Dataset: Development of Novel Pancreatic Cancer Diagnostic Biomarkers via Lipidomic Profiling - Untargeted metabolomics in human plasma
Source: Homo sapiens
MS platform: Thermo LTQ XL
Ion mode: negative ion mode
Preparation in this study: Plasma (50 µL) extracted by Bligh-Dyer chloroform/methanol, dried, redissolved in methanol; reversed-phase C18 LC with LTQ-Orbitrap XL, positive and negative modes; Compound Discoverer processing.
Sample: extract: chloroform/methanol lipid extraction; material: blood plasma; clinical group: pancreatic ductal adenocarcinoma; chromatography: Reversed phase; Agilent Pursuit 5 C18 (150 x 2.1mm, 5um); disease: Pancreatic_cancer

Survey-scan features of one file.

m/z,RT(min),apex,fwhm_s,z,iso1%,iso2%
246.950,1.13,1.2e6,7,-,-,-
160.915,1.13,5.8e5,8,-,-,-
162.912,1.13,3.6e5,6,-,-,-
220.870,1.14,4.1e5,6,-,-,-
102.957,1.14,2.3e6,10,-,-,-
118.931,1.14,3.7e5,8,-,-,-
91.004,1.16,1.0e6,7,-,-,-
104.954,1.16,7.7e5,10,-,-,-
228.902,1.18,4.6e5,9,-,-,-
170.944,1.19,5.8e5,10,-,-,-
230.899,1.19,2.9e5,6,-,-,-
180.972,1.23,7.4e5,5,-,-,-
238.931,1.23,7.1e5,7,-,-,-
128.959,1.23,5.1e5,6,-,-,-
248.959,1.23,4.9e5,4,-,-,-
112.985,1.24,3.7e6,8,-,-,-
225.061,1.24,1.6e6,11,-,-,-
179.055,1.24,1.6e6,11,-,-,-
157.011,1.24,5.1e5,7,-,-,-
146.983,1.29,5.4e5,7,-,-,-
89.024,1.30,6.6e5,10,-,-,-
269.087,1.30,5.5e5,9,-,-,-
150.886,1.32,5.0e5,19,-,-,-
152.883,1.32,4.6e5,19,-,-,-
268.800,1.32,3.1e5,7,-,-,-
208.845,1.32,2.0e5,10,-,-,-
210.842,1.33,2.6e5,15,-,-,-
108.902,1.33,2.1e5,12,-,-,-
110.899,1.34,1.4e5,3,-,-,-
168.857,1.35,1.5e5,4,-,-,-
367.157,1.37,6.3e5,3,-,-,-
129.055,1.37,4.4e5,7,-,-,-
171.066,1.41,1.9e5,3,-,-,-
197.807,1.48,4.7e5,27,-,-,-
195.810,1.48,3.6e5,32,-,-,-
199.804,1.48,2.2e5,30,-,-,-
138.019,1.49,1.7e5,3,-,-,-
322.176,1.49,1.5e5,3,-,-,-
160.841,1.50,6.3e5,37,-,-,-
162.839,1.51,5.8e5,38,-,-,-
164.836,1.52,2.0e5,25,-,-,-
242.175,1.61,4.1e5,7,-,-,-
278.152,1.61,2.1e5,5,-,-,-
239.139,1.65,2.5e5,6,-,-,-
324.191,1.65,2.2e5,6,-,-,-
374.244,1.78,4.6e5,10,-,-,-
410.220,1.78,5.6e6,13,1,21,31
420.249,1.78,4.3e6,9,1,23,-
91.004,1.78,1.2e6,11,-,-,-
338.207,1.78,1.8e5,3,-,-,-
239.092,1.82,3.2e5,7,-,-,-
156.895,1.89,1.1e5,11,-,-,-
154.898,1.95,1.5e5,12,-,-,-
331.148,2.07,2.5e5,6,-,-,-
154.898,2.07,1.8e5,27,-,-,-
293.175,2.07,1.4e6,7,1,18,-
329.151,2.07,8.7e5,6,-,-,-
191.107,2.07,7.4e5,6,-,-,-
343.993,2.07,3.5e5,73,-,-,-
239.128,2.07,2.3e5,7,-,-,-
210.842,2.07,1.4e5,13,-,-,-
351.133,2.07,1.4e5,4,-,-,-
164.927,2.07,1.3e5,9,-,-,-
210.842,2.17,9.6e4,21,-,-,-
156.895,2.17,8.0e4,13,-,-,-
130.957,2.24,8.4e4,7,-,-,-
257.818,2.36,1.4e5,29,-,-,-
89.024,2.39,8.5e4,12,-,-,-
156.895,2.39,7.9e4,2,-,-,-
219.844,2.42,9.7e4,28,-,-,-
221.842,2.42,6.5e4,5,-,-,-
130.957,2.46,9.1e4,10,-,-,-
91.004,2.47,9.1e5,5,-,-,-
102.957,2.47,4.2e5,76,-,-,-
164.927,2.47,1.7e5,41,-,-,-
255.821,2.47,1.5e5,30,-,-,-
104.954,2.47,1.4e5,58,-,-,-
212.978,2.47,1.2e5,51,-,-,-
89.024,2.48,7.4e4,15,-,-,-
267.123,2.49,9.8e4,4,-,-,-
96.960,2.54,5.3e4,5,-,-,-
322.251,2.63,6.1e4,3,-,-,-
130.957,2.65,5.4e4,4,-,-,-
265.147,2.68,2.2e5,8,-,-,-
91.004,2.70,6.3e5,7,-,-,-
233.154,2.72,3.1e5,6,-,-,-
174.956,2.72,2.2e5,54,-,-,-
170.944,2.72,1.1e5,37,-,-,-
140.986,2.72,9.8e4,17,-,-,-
297.152,2.72,9.3e4,8,-,-,-
215.165,2.85,8.8e4,30,-,-,-
180.973,2.87,1.4e5,40,-,-,-
173.118,2.87,1.4e5,56,-,-,-
112.985,2.88,8.5e5,54,-,-,-
91.004,2.88,5.4e5,23,-,-,-
229.180,2.88,1.1e5,86,-,-,-
201.149,2.88,8.6e4,33,-,-,-
309.173,2.90,7.6e4,3,-,-,-
395.198,2.92,9.6e4,4,-,-,-
239.066,2.95,3.4e5,7,-,-,-
293.211,2.95,7.7e4,4,-,-,-
311.167,2.96,2.7e5,12,-,-,-
317.211,3.06,9.8e4,6,-,-,-
391.295,3.12,6.3e6,8,1,26,3
427.271,3.12,2.5e6,8,1,23,31
454.291,3.12,2.8e5,8,-,-,-
449.254,3.12,2.5e5,9,-,-,-
459.282,3.12,2.4e5,9,-,-,-
395.198,3.19,2.1e5,7,-,-,-
405.227,3.19,7.3e4,3,-,-,-
293.211,3.20,1.8e5,5,-,-,-
241.180,3.23,6.7e4,3,-,-,-
295.227,3.24,3.0e5,7,-,-,-
325.183,3.24,2.9e5,10,-,-,-
311.221,3.24,1.9e5,7,-,-,-
293.179,3.24,1.5e5,3,-,-,-
250.144,3.25,7.3e5,6,1,15,-
343.227,3.31,3.5e5,11,1,25,-
180.973,3.32,9.9e4,32,-,-,-
317.211,3.32,8.4e4,8,-,-,-
313.141,3.37,3.5e5,6,-,-,-
323.170,3.37,3.4e5,6,-,-,-
315.139,3.37,1.3e5,6,-,-,-
277.165,3.37,1.1e5,5,-,-,-
339.199,3.41,3.0e5,8,-,-,-
297.243,3.41,1.4e5,9,-,-,-
248.960,3.41,6.7e4,10,-,-,-
321.209,3.46,2.4e5,6,-,-,-
345.242,3.47,8.0e4,5,-,-,-
313.237,3.47,7.6e4,9,-,-,-
243.196,3.52,1.2e5,55,-,-,-
512.297,3.57,3.2e5,5,1,23,-
586.312,3.57,1.4e5,6,-,-,-
257.211,3.59,1.7e5,50,-,-,-
212.978,3.59,6.4e4,17,-,-,-
319.227,3.61,2.5e5,5,1,20,-
355.203,3.61,5.6e4,2,-,-,-
248.959,3.63,4.5e4,4,-,-,-
317.211,3.66,6.3e4,3,-,-,-
473.281,3.69,4.1e5,5,1,27,-
378.240,3.69,8.4e4,4,-,-,-
538.313,3.70,2.2e5,5,1,28,-
269.211,3.70,5.8e4,17,-,-,-
341.211,3.74,6.9e4,3,-,-,-
249.148,3.77,1.6e5,5,-,-,-
612.327,3.81,1.3e5,5,-,-,-
349.240,3.82,2.9e5,5,-,-,-
588.328,3.82,1.9e5,5,1,32,-
524.276,3.82,1.6e5,5,-,-,-
526.313,3.82,7.0e4,4,-,-,-
500.276,3.85,8.5e4,4,-,-,-
295.227,3.86,7.5e4,4,-,-,-
564.327,3.87,8.0e5,5,1,30,-
554.300,3.87,8.1e4,4,-,-,-
476.277,3.88,1.4e5,5,-,-,-
215.164,3.91,5.9e4,38,-,-,-
285.242,3.93,1.9e5,32,-,-,-
187.133,3.93,8.1e4,46,-,-,-
201.149,3.93,6.7e4,47,-,-,-
145.087,3.93,4.6e4,14,-,-,-
173.118,3.94,1.3e5,53,-,-,-
379.232,3.95,1.2e5,4,-,-,-
159.102,3.95,4.8e4,10,-,-,-
311.258,3.97,5.3e4,11,-,-,-
271.227,4.01,1.5e5,50,-,-,-
566.344,4.02,4.6e4,2,-,-,-
480.307,4.07,3.7e4,3,-,-,-
540.329,4.08,2.7e6,7,1,27,5
530.300,4.09,1.2e5,8,1,29,-
452.276,4.10,1.4e5,5,-,-,-
566.344,4.16,5.8e5,5,1,30,-
297.243,4.16,1.6e5,5,-,-,-
201.149,4.16,6.2e4,5,-,-,-
229.180,4.18,6.7e4,6,-,-,-
301.216,4.19,6.1e5,4,1,21,-
389.245,4.20,3.9e5,4,-,-,-
285.242,4.20,1.5e5,17,-,-,-
269.211,4.20,1.1e5,7,-,-,-
311.258,4.20,6.0e4,15,-,-,-
391.242,4.21,1.2e5,3,-,-,-
313.246,4.21,7.5e4,2,-,-,-
271.227,4.22,1.2e6,4,1,18,-
112.985,4.24,3.3e5,23,-,-,-
339.289,4.24,6.1e4,12,-,-,-
277.216,4.25,2.2e5,4,-,-,-
353.305,4.26,5.9e4,8,-,-,-
180.973,4.26,5.3e4,8,-,-,-
325.273,4.27,7.1e4,20,-,-,-
257.211,4.27,6.9e4,17,-,-,-
436.281,4.28,1.1e5,4,-,-,-
524.333,4.28,8.2e4,4,-,-,-
229.180,4.29,6.6e4,11,-,-,-
297.243,4.30,1.6e5,5,-,-,-
173.118,4.30,9.1e4,11,-,-,-
465.339,4.32,1.3e5,8,-,-,-
554.344,4.32,8.5e4,4,-,-,-
201.149,4.32,5.7e4,4,-,-,-
365.245,4.33,9.3e4,4,-,-,-
187.097,4.37,5.1e4,8,-,-,-
327.232,4.40,2.2e6,5,1,24,-
363.208,4.40,6.7e5,4,1,23,32
395.219,4.40,9.0e4,3,-,-,-
283.242,4.41,1.2e5,3,-,-,-
659.547,4.43,9.4e4,5,-,-,-
479.355,4.44,1.6e5,7,-,-,-
303.232,4.46,7.7e5,5,1,21,-
339.209,4.46,9.5e4,3,-,-,-
349.261,4.49,1.5e6,3,1,19,31
359.290,4.50,6.8e5,4,1,20,-
391.261,4.50,6.4e5,3,1,24,30
315.209,4.51,1.6e5,2,-,-,-
279.232,4.52,1.3e6,4,1,20,-
313.273,4.52,3.0e5,27,-,-,-
299.258,4.52,2.9e5,5,-,-,-
327.289,4.54,3.2e5,25,-,-,-
342.308,4.54,8.5e4,4,-,-,-
329.248,4.55,2.8e5,4,-,-,-
480.308,4.55,1.4e5,4,-,-,-
568.359,4.56,8.4e5,5,1,30,-
201.149,4.59,5.4e4,8,-,-,-
465.302,4.62,8.1e5,6,1,29,-
493.370,4.62,8.7e4,9,-,-,-
173.118,4.64,8.4e4,9,-,-,-
229.180,4.64,6.2e4,9,-,-,-
187.133,4.65,5.7e4,7,-,-,-
313.269,4.66,1.1e5,3,-,-,-
329.248,4.66,9.2e4,3,-,-,-
381.311,4.66,6.7e4,2,-,-,-
313.237,4.66,5.4e4,3,-,-,-
243.185,4.68,5.1e4,5,-,-,-
299.258,4.70,3.9e5,5,1,19,-
479.318,4.70,1.2e5,4,-,-,-
507.386,4.70,6.5e4,7,-,-,-
297.243,4.74,1.6e5,7,-,-,-
363.277,4.74,1.1e5,2,-,-,-
596.332,4.75,1.1e5,3,-,-,-
580.336,4.75,9.4e4,3,-,-,-
313.273,4.76,1.4e5,12,-,-,-
447.331,4.76,1.0e5,2,-,-,-
328.293,4.76,5.8e4,6,-,-,-
255.232,4.77,3.5e5,3,-,-,-
356.324,4.77,6.3e4,5,-,-,-
325.274,4.80,5.3e5,4,1,19,-
293.248,4.80,1.1e5,2,-,-,-
331.263,4.84,2.0e5,3,-,-,-
281.247,4.85,2.8e6,4,1,19,-
327.253,4.85,5.5e5,4,-,-,-
112.985,4.85,4.4e5,13,-,-,-
341.305,4.85,3.4e5,12,1,22,-
355.320,4.85,3.4e5,14,-,-,-
369.336,4.85,2.7e5,12,-,-,-
383.351,4.85,1.7e5,13,-,-,-
563.502,4.85,1.6e5,3,-,-,-
353.304,4.85,1.1e5,11,-,-,-
381.336,4.85,1.0e5,12,-,-,-
493.334,4.85,1.0e5,3,-,-,-
339.289,4.85,9.4e4,10,-,-,-
367.320,4.85,9.3e4,12,-,-,-
317.224,4.86,2.5e5,5,-,-,-
395.351,4.86,8.7e4,9,-,-,-
319.221,4.86,8.0e4,3,-,-,-
293.247,4.88,1.4e5,4,-,-,-
397.367,4.88,1.2e5,6,-,-,-
334.251,4.88,1.1e5,2,-,-,-
180.973,4.88,8.6e4,11,-,-,-
393.276,4.90,1.2e5,3,-,-,-
229.180,4.92,7.0e4,17,-,-,-
257.211,4.92,6.9e4,13,-,-,-
285.242,4.92,6.1e4,13,-,-,-
271.227,4.92,6.0e4,14,-,-,-
187.097,4.93,6.0e4,4,-,-,-
377.293,4.98,1.3e6,5,1,21,33
387.321,4.98,4.8e5,5,1,23,-
404.311,4.98,1.2e5,5,-,-,-
564.342,5.02,1.0e5,4,-,-,-
346.176,5.02,1.0e5,4,-,-,-
243.185,5.03,4.4e4,6,-,-,-
187.103,5.04,6.0e4,6,-,-,-
339.289,5.06,6.2e4,3,-,-,-
215.128,5.08,3.4e4,7,-,-,-
465.303,5.13,4.4e4,6,-,-,-
405.312,5.13,3.5e4,5,-,-,-
391.297,5.13,3.5e4,5,-,-,-
419.328,5.13,3.4e4,5,-,-,-
173.110,5.15,6.3e4,3,-,-,-
165.019,5.16,2.9e4,10,-,-,-
187.126,5.17,4.6e4,8,-,-,-
201.113,5.17,3.2e4,5,-,-,-
215.157,5.20,3.6e4,6,-,-,-
201.142,5.21,4.6e4,12,-,-,-
173.118,5.22,7.7e4,3,-,-,-
250.144,5.22,4.1e4,12,-,-,-
117.019,5.25,3.8e4,12,-,-,-
283.263,5.31,3.3e5,4,1,20,-
329.268,5.31,8.0e4,4,-,-,-
319.240,5.31,6.7e4,3,-,-,-
395.352,5.31,4.6e4,5,-,-,-
409.367,5.31,4.1e4,5,-,-,-
411.382,5.32,8.6e4,10,-,-,-
243.159,5.32,4.4e4,4,-,-,-
367.320,5.32,3.8e4,5,-,-,-
397.367,5.33,1.1e5,11,-,-,-
381.336,5.33,6.3e4,9,-,-,-
425.398,5.33,4.4e4,6,-,-,-
372.302,5.34,8.2e4,4,-,-,-
353.305,5.35,9.7e5,5,1,23,-
309.279,5.36,6.3e4,3,-,-,-
257.211,5.36,5.1e4,7,-,-,-
321.279,5.37,1.4e5,9,-,-,-
243.166,5.37,5.8e4,7,-,-,-
271.227,5.37,4.8e4,11,-,-,-
117.019,5.37,3.9e4,3,-,-,-
215.128,5.37,3.7e4,11,-,-,-
391.297,5.44,4.8e4,8,-,-,-
343.993,5.44,3.9e4,32,-,-,-
512.397,5.46,3.0e4,2,-,-,-
405.313,5.47,8.9e4,7,-,-,-
433.343,5.47,6.4e4,8,-,-,-
885.545,5.48,1.0e5,8,1,59,-
419.328,5.48,6.6e4,8,-,-,-
291.082,5.48,6.1e4,16,-,-,-
461.375,5.48,3.4e4,7,-,-,-
447.359,5.49,5.0e4,8,-,-,-
139.007,5.49,4.9e4,23,-,-,-
165.019,5.51,3.5e4,33,-,-,-
91.004,5.52,3.6e4,34,-,-,-
173.118,5.63,4.6e4,16,-,-,-
173.111,5.65,4.9e4,12,-,-,-
159.102,5.65,2.0e4,11,-,-,-
215.153,5.65,2.0e4,7,-,-,-
355.320,5.78,3.2e4,15,-,-,-
499.377,5.79,4.4e4,5,-,-,-
381.336,5.82,3.9e4,5,-,-,-
215.155,5.84,2.5e4,13,-,-,-
243.166,5.86,3.6e4,21,-,-,-
229.175,5.87,3.9e4,14,-,-,-
173.082,5.87,3.0e4,15,-,-,-
229.144,5.87,2.8e4,12,-,-,-
117.019,5.87,2.7e4,20,-,-,-
215.128,5.87,2.6e4,22,-,-,-
243.195,5.88,3.3e4,21,-,-,-
257.199,5.88,3.3e4,16,-,-,-
201.113,5.88,2.6e4,24,-,-,-
425.398,5.88,2.4e4,27,-,-,-
215.164,5.89,3.0e4,8,-,-,-
180.972,5.94,2.8e4,12,-,-,-
341.305,5.96,1.9e4,4,-,-,-
201.142,5.97,3.7e4,28,-,-,-
719.531,6.05,1.1e5,7,1,43,-
643.552,6.07,2.9e4,3,-,-,-
168.989,6.14,1.6e4,5,-,-,-
745.546,6.15,1.4e5,8,1,42,-
243.191,6.30,5.3e4,27,-,-,-
243.159,6.30,2.9e4,15,-,-,-
180.972,6.30,2.7e4,14,-,-,-
293.175,6.30,2.7e4,27,-,-,-
102.957,6.30,2.6e4,6,-,-,-
215.128,6.31,2.9e4,8,-,-,-
91.004,6.31,2.5e4,19,-,-,-
733.547,6.37,5.2e4,7,-,-,-
327.289,6.37,2.9e4,27,-,-,-
229.180,6.39,6.3e4,27,-,-,-
173.118,6.41,1.1e5,28,-,-,-
201.149,6.41,6.1e4,15,-,-,-
215.160,6.41,4.6e4,18,-,-,-
187.097,6.41,4.3e4,11,-,-,-
341.305,6.41,2.6e4,16,-,-,-
313.274,6.42,3.1e4,27,-,-,-
187.133,6.44,6.8e4,20,-,-,-
257.211,6.44,5.0e4,27,-,-,-
201.113,6.44,2.4e4,12,-,-,-
131.071,6.44,2.3e4,17,-,-,-
159.102,6.45,4.5e4,27,-,-,-
145.087,6.48,4.2e4,29,-,-,-
383.351,6.48,2.8e4,5,-,-,-
825.545,6.51,3.8e4,7,-,-,-
215.164,6.51,3.3e4,5,-,-,-
824.540,6.55,7.6e4,8,-,-,-
138.019,6.57,3.3e4,22,-,-,-
239.066,6.57,1.6e4,11,-,-,-
800.541,6.64,2.6e4,4,-,-,-
737.533,6.70,1.4e4,6,-,-,-
747.562,6.71,2.8e5,9,1,45,11
381.372,6.71,1.1e4,5,-,-,-
850.557,6.85,7.2e4,8,1,51,-
773.576,6.88,2.0e4,6,-,-,-
243.195,6.91,1.6e4,32,-,-,-
776.541,6.92,2.0e4,6,-,-,-
187.129,6.94,2.5e4,12,-,-,-
826.556,6.96,9.4e4,8,1,54,15
582.508,6.96,2.9e4,6,-,-,-
802.556,7.14,1.5e5,12,1,45,13
250.144,7.21,1.2e5,35,1,16,-
187.133,7.25,4.2e4,4,-,-,-
145.087,7.25,2.9e4,10,-,-,-
159.102,7.25,2.9e4,9,-,-,-
215.164,7.25,2.8e4,9,-,-,-
138.019,7.25,2.3e4,9,-,-,-
293.175,7.25,1.8e4,7,-,-,-
239.066,7.25,1.6e4,34,-,-,-
